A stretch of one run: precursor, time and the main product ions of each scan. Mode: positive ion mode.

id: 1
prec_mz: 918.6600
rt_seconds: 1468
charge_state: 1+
mass: [309.225,310.255,311.273,900.871,901.741]
ab: [20,20,8,10,100]

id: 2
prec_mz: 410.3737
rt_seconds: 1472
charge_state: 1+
mass: [195.224,280.290,296.338,304.807,350.421,351.421,352.390,353.332,354.382,364.446,369.318,374.340,382.471,391.449,392.410,393.361,401.336,401.980]
ab: [4,5,12,6,4,6,33,7,5,3,6,45,4,15,100,23,17,8]

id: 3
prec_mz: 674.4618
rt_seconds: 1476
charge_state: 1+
mass: [527.457,545.318,583.438,600.239,601.361,602.403,639.454,656.751,657.538,665.808]
ab: [3,49,16,3,100,4,27,22,63,11]

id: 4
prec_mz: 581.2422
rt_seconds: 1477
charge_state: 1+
mass: [147.117,239.047,295.109,337.024,393.086,394.090,469.117,470.120,525.180,526.184,581.242]
ab: [7,7,3,33,52,5,22,3,87,16,100]

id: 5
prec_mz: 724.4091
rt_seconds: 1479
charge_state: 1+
mass: [183.974,364.220,463.303,495.477,589.171,591.502,599.668,613.226,622.416,625.610,626.657,637.519,638.374,645.343,661.583,663.530,664.673,665.620,666.615,667.660,674.657,675.584,679.815,685.049,688.541,689.596,690.634,691.750,692.628,693.499,694.251,695.210,705.555,706.536,707.487,715.704]
ab: [7,15,5,9,11,6,7,7,12,32,10,21,14,5,17,13,14,16,19,5,7,16,8,6,17,31,19,5,9,12,6,6,20,100,66,21]

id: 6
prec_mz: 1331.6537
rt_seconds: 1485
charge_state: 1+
mass: [290.301,462.210,580.595,591.450,600.295,657.436,690.856,696.385,716.590,721.299,760.293,1031.557,1045.869,1060.582,1064.200,1134.060,1135.008,1139.034,1203.699,1209.007,1246.862,1270.985,1274.815,1297.142,1314.452,1315.163,1323.219]
ab: [15,14,10,58,33,33,20,100,28,8,20,12,81,30,37,39,66,16,16,57,43,68,42,41,57,22,21]

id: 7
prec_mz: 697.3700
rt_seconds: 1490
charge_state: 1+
mass: [102.128,132.138,283.262,376.262,393.087,525.178,581.241,582.240,637.302,659.287]
ab: [6,4,14,4,7,24,100,5,29,13]

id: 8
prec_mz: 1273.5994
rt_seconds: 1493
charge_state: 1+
mass: [525.219,581.304,637.345]
ab: [11,38,100]

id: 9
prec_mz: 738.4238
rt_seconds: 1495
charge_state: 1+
mass: [229.163,283.291,284.324,295.311,309.293,434.401,471.041,481.406,553.524,565.569,600.699,606.844,637.407,654.668,657.419,659.513,660.415,662.549,664.465,678.761,680.246,681.397,682.320,689.488,692.541,693.551,696.653,699.968,702.444,703.454,706.020,706.715,708.355,720.358,721.635,730.242]
ab: [6,9,7,8,10,7,8,7,12,6,7,6,67,9,7,8,9,11,17,24,36,14,28,10,6,27,7,6,27,21,8,16,20,100,45,14]

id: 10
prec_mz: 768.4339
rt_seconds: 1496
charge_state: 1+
mass: [211.250,433.313,434.484,456.447,465.375,482.954,541.323,553.556,562.627,565.719,583.659,627.760,635.327,637.410,659.480,670.667,673.487,694.639,695.664,699.366,705.455,708.683,709.804,710.733,719.511,724.513,727.614,730.493,733.078,733.727,736.938,743.861,748.198,750.683,751.713,760.173]
ab: [8,9,9,10,10,9,8,12,8,13,8,55,13,20,16,8,8,9,10,8,10,57,36,18,16,16,12,8,14,42,10,10,18,100,69,28]

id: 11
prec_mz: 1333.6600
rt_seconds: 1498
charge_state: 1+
mass: [409.263,491.366,551.648,618.180,697.424,722.523,751.459,754.391,760.036,785.835,900.396,922.561,936.573,958.227,974.754,1000.156,1008.640,1012.740,1042.010,1046.498,1052.956,1100.170,1121.856,1162.425,1165.581,1184.227,1191.672,1247.215,1270.520,1276.860,1298.259,1311.182,1316.745,1328.334]
ab: [15,32,32,21,35,21,37,24,19,18,68,34,11,33,54,17,55,26,34,25,16,28,23,32,28,60,17,100,20,59,51,16,17,16]

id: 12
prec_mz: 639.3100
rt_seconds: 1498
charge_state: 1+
mass: [393.085,394.089,395.091,526.182,527.185,582.244,583.248,639.310]
ab: [5,7,7,14,30,21,100,17]

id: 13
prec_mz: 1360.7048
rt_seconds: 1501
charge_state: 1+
mass: [328.318,371.264,425.850,428.056,559.730,619.384,711.817,751.822,879.758,898.392,902.558,912.645,991.830,1034.975,1042.741,1146.990,1196.826,1204.695,1208.705,1242.052,1273.614,1285.264,1295.504,1325.715,1334.779,1343.008]
ab: [6,6,6,6,7,6,15,24,5,13,6,6,11,26,100,13,15,12,19,13,13,11,13,31,6,25]

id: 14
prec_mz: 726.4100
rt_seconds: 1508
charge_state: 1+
mass: [184.140,295.270,321.763,370.312,531.396,540.492,542.582,551.440,585.704,606.596,627.635,628.589,632.445,637.348,649.483,659.410,660.575,665.698,666.585,667.637,668.716,669.434,677.595,690.680,691.643,692.715,693.524,694.545,696.576,699.410,700.414,707.514,708.687,709.544,710.444,717.520]
ab: [11,31,14,11,14,15,12,11,13,15,38,25,14,97,11,15,14,16,61,61,21,17,46,26,34,29,11,21,15,73,21,24,100,90,18,17]

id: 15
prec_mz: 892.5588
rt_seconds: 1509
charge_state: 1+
mass: [256.263,337.021,393.084,525.178,581.240,637.302]
ab: [15,3,8,21,100,27]

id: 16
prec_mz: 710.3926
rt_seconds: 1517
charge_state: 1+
mass: [283.256,311.273,525.512,637.310,647.469,652.696,675.487,691.880,692.782,693.609,702.261]
ab: [19,8,4,4,5,4,10,5,9,100,4]

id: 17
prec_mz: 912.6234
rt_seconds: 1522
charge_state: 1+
mass: [227.135,309.298,431.314,487.399,531.404,895.103,895.751]
ab: [100,28,3,5,7,19,99]

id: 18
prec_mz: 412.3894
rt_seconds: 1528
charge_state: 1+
mass: [207.224,211.087,214.274,267.310,269.238,293.298,298.751,312.331,334.400,335.328,350.831,352.308,353.347,354.424,356.362,366.382,367.360,369.349,370.344,380.435,382.443,393.442,394.448,395.399]
ab: [4,4,9,4,5,3,5,4,5,5,4,24,3,11,7,5,8,6,4,8,3,23,100,49]

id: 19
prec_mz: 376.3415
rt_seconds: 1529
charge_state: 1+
mass: [83.056,85.093,97.123,111.059,113.053,123.106,131.021,293.325,341.362,358.367,359.278,376.337]
ab: [3,2,1,1,6,1,24,1,1,5,2,100]

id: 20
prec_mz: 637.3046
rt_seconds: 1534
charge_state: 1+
mass: [337.023,393.086,469.116,525.179,581.241,637.303]
ab: [6,16,4,37,100,15]

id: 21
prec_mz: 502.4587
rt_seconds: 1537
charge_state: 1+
mass: [140.069,251.196,363.365,389.371,390.385,484.288,485.376]
ab: [4,3,43,8,100,3,7]

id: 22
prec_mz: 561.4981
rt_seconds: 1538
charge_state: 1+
mass: [210.143,227.183,335.326,352.343,526.553,543.544,544.557]
ab: [5,4,11,100,3,11,17]

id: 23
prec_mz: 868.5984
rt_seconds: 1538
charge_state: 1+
mass: [111.044,171.137,199.168,227.200,309.278]
ab: [3,97,11,100,11]

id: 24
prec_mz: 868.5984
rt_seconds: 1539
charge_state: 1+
mass: [199.154,227.211,309.260,431.303,475.466,487.522,683.799,850.191,851.674]
ab: [6,100,16,5,3,6,5,3,90]

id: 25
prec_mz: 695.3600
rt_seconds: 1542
mass: [102.128,104.105,106.931,107.964,118.044,133.085,184.073,185.077,267.892,283.264,284.266,309.278,310.281,311.282,314.011,327.790,340.114,347.965,360.763,424.004,454.788,635.284,670.986]
ab: [14,7,5,5,5,13,100,12,5,10,8,32,34,20,6,5,6,5,6,5,6,7,6]

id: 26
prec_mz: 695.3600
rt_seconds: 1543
mass: [184.052,283.295,309.386,310.322,311.351,325.366,333.216,479.371,506.283,537.468,547.573,568.424,571.604,579.548,583.827,597.597,601.576,605.613,607.483,608.612,621.511,635.478,636.503,637.552,639.477,659.572,661.593,662.829,663.618,664.548,671.175,676.875,677.634,678.650,684.179,686.625]
ab: [11,9,22,20,16,7,6,6,9,5,6,7,9,7,7,12,7,6,6,11,5,28,7,17,10,6,6,11,6,5,6,18,100,80,7,11]

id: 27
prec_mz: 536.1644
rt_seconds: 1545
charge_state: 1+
mass: [149.044,167.055,221.083,223.063,225.042,239.094,281.050,299.061,326.964,341.017,344.975,359.028,415.035]
ab: [52,16,11,10,4,7,59,100,5,9,21,17,46]

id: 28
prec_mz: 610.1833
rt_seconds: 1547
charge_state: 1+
mass: [149.044,167.055,221.084,225.042,239.094,266.998,281.050,285.009,299.061,344.975,355.069,400.984,415.035,418.994]
ab: [17,5,26,3,16,3,13,26,21,5,100,10,10,7]

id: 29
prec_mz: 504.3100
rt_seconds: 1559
mass: [140.113,363.404,364.426,365.413,390.455,391.425,392.421,443.354,461.338,486.500]
ab: [5,17,41,6,41,100,15,90,75,17]

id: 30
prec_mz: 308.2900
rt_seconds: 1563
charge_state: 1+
mass: [83.118,93.112,97.120,124.164,125.126,138.093,139.113,147.165,151.189,161.178,164.201,168.197,180.207,182.152,189.237,192.192,194.188,203.162,206.185,208.199,209.210,217.228,220.281,234.257,248.298,252.303,272.298,273.329,290.303,291.304]
ab: [7,4,17,3,8,6,5,6,4,5,15,13,12,13,7,19,17,4,29,16,5,3,23,21,4,3,4,6,100,12]

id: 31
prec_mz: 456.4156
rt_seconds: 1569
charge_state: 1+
mass: [175.157,207.232,210.209,229.224,260.265,274.209,285.312,296.202,313.228,323.384,325.377,326.310,330.293,338.209,354.401,371.246,382.249,383.292,393.380,395.430,396.376,397.337,398.386,400.400,414.481,415.387,420.383,421.470,424.519,428.477,437.767,438.438,439.398,440.168,447.148,447.947]
ab: [4,4,5,4,4,7,5,4,5,4,11,5,7,5,8,17,4,12,13,6,19,10,6,13,5,4,9,30,8,9,18,100,87,4,10,5]

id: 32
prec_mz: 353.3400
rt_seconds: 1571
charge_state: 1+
mass: [97.129,109.129,111.071,123.084,127.168,137.062,149.161,151.135,165.166,167.138,177.194,191.214,193.203,207.261,209.150,211.268,221.272,233.285,241.285,247.256,265.309,275.315,277.329,279.296,281.283,289.306,291.348,295.360,297.266,307.332,308.240,317.358,335.342,336.367]
ab: [8,29,12,31,5,19,6,60,23,3,7,26,38,7,5,6,10,13,3,7,4,11,4,6,14,4,9,7,6,4,3,60,100,45]

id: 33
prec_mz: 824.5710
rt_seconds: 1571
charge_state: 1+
mass: [111.044,171.137,199.168,227.200,309.278]
ab: [3,99,11,100,4]

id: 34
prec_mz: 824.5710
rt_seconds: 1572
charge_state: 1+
mass: [171.103,199.204,227.191,227.823,309.338,431.404,487.381,526.434,765.591,806.781,807.668,824.572]
ab: [19,7,100,6,9,4,6,3,3,8,77,6]

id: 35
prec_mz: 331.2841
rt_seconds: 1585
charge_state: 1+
mass: [195.113,313.299,314.207]
ab: [4,100,12]

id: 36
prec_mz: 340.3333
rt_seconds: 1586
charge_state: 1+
mass: [256.252,267.296,281.011,282.347,284.280,294.269,295.340,298.235,299.063,305.298,312.335,313.138,322.306,323.248]
ab: [6,85,5,3,4,6,5,33,3,4,100,4,83,16]

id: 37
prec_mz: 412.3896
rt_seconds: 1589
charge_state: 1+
mass: [99.085,155.158,156.160,183.126,209.118,224.124,255.272,265.257,269.216,282.325,301.268,324.252,334.280,335.846,338.347,339.325,348.382,350.368,351.334,352.415,353.347,354.354,356.366,366.444,367.392,370.151,371.308,376.376,377.314,380.375,384.358,393.318,394.388,395.319,412.385]
ab: [16,7,4,3,3,3,5,3,4,3,5,4,3,3,6,3,5,4,5,26,5,12,14,10,4,9,14,18,15,5,4,26,100,55,81]

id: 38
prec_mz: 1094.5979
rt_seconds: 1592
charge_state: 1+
mass: [341.323,493.382,569.394,625.426,777.467,909.660,1076.755,1077.511]
ab: [15,38,6,48,100,69,8,6]

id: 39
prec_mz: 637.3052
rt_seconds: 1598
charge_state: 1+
mass: [337.023,393.085,469.115,525.179,581.240,637.303]
ab: [7,15,4,37,100,15]

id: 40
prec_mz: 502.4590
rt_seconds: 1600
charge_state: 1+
mass: [140.068,363.382,389.408,390.399,391.233,484.527,485.412]
ab: [5,46,10,100,5,8,13]

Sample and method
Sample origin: Homo sapiens
Instrument: LTQ Orbitrap Velos
Study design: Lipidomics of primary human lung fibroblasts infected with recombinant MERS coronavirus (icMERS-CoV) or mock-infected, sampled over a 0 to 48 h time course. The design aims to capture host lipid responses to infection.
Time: 12 h
Material: primary lung fibroblasts
Treatment: icMERS-CoV infection
Method: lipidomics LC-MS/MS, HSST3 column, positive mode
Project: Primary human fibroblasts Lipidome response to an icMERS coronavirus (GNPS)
